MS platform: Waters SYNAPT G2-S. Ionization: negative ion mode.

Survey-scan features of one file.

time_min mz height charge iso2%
11.89 806.5343 1.3e4 1 12
11.89 794.5725 3.2e3 1 14
11.89 831.5405 2.9e3 - -
11.89 752.5253 9.5e2 1 16
11.95 790.5413 1.6e4 1 14
12.03 804.5779 1.7e4 1 14
12.03 744.5561 2.5e3 - -
12.03 778.5625 1.6e3 1 -
12.08 830.5364 5.3e3 - -
12.16 830.5934 2.5e4 1 13
12.16 770.5723 3.9e3 1 12
12.16 441.2536 2.5e3 1 -
12.16 362.2379 2.3e3 1 -
12.22 325.1849 1.5e5 1 4
12.22 465.3055 1.4e4 1 6
12.30 291.2004 6.0e4 - -
12.30 293.1975 2.9e3 - -
12.30 497.3164 1.3e3 1 -
12.36 485.2809 1.6e3 1 -
12.36 796.5884 1.0e3 - -
12.49 692.6223 5.3e3 1 7
12.55 766.5411 5.7e4 1 -
12.55 666.6056 8.4e3 1 -
12.63 306.2194 2.6e4 1 -
12.63 307.2128 9.2e3 - -
12.63 529.3068 1.1e3 1 -
12.68 677.4358 2.0e3 1 -
12.68 750.5471 1.4e3 1 -
12.68 844.6098 1.3e3 1 -
12.68 818.5910 8.4e2 1 -
12.76 335.2267 1.9e3 1 -
12.76 832.5450 1.2e3 - -
12.82 183.0123 4.7e3 1 6
12.82 343.2007 9.7e2 - -
12.88 339.2004 1.0e6 1 5
12.88 388.2535 6.5e3 1 -
12.88 817.5042 2.7e3 1 -
12.88 339.9355 8.4e2 - -
12.96 307.1955 1.1e4 1 6
13.15 337.2061 1.9e5 1 -
13.15 303.2004 9.7e2 - -
13.23 305.2162 1.9e5 - -
13.23 367.2319 8.0e3 1 6
13.23 353.2160 5.1e3 1 -
13.23 277.1848 3.3e3 - -
13.23 149.9947 2.6e3 - -
13.23 321.2114 1.8e3 1 -
13.23 341.0047 1.1e3 - -
13.29 832.6096 2.0e4 1 15
13.29 789.5120 2.8e3 - -
13.29 806.5944 2.7e3 1 -
13.29 100.9336 2.2e3 - -
13.29 407.1885 2.0e3 - -
13.29 308.2158 1.3e3 - -
13.35 319.2321 1.1e5 1 4
13.35 766.5413 6.8e4 1 20
13.35 742.5412 2.8e4 1 13
13.35 806.5357 2.3e4 1 -
13.35 794.5719 5.0e3 1 17
13.35 819.5194 4.7e3 1 -
13.35 790.5071 4.1e3 1 -
13.35 765.5165 3.9e3 - -
13.35 671.4679 3.8e3 1 -
13.35 772.5882 3.5e3 - -
13.35 673.4823 3.2e3 - -
13.35 829.6457 2.4e3 1 -
13.35 778.5045 2.2e3 - -
13.35 771.5204 2.2e3 1 -
13.35 719.4687 2.2e3 1 -
13.35 826.5034 2.1e3 - -
13.35 780.5572 1.9e3 1 -
13.35 803.6309 1.7e3 1 -
13.35 783.5204 1.4e3 - -
13.35 818.5763 1.2e3 - -
13.35 697.4840 1.1e3 - -
13.35 769.6232 1.1e3 - -
13.35 818.5396 9.6e2 - -
13.35 756.5555 9.0e2 - -
13.35 720.4698 8.3e2 - -
13.43 833.5204 4.3e4 - -
13.43 804.5210 2.5e4 1 -
13.43 780.5212 1.8e4 1 12
13.43 831.5043 6.6e3 1 -
13.43 483.2743 6.4e3 - -
13.43 702.4028 6.3e3 - -
13.43 494.2908 4.4e3 - -
13.43 509.2899 4.1e3 1 -
13.43 480.2748 3.0e3 - -
13.43 723.5000 2.9e3 1 -
13.43 745.5049 2.6e3 1 -
13.43 846.5300 2.6e3 - -
13.43 520.3055 2.0e3 - -
13.43 695.4687 1.9e3 1 -
13.43 848.5449 1.9e3 1 -
13.43 843.5165 1.8e3 1 -
13.43 507.2744 1.5e3 - -
13.43 822.5340 1.4e3 - -
13.43 311.1690 1.4e3 - -
13.43 265.1482 1.3e3 - -
13.43 802.5029 1.2e3 - -
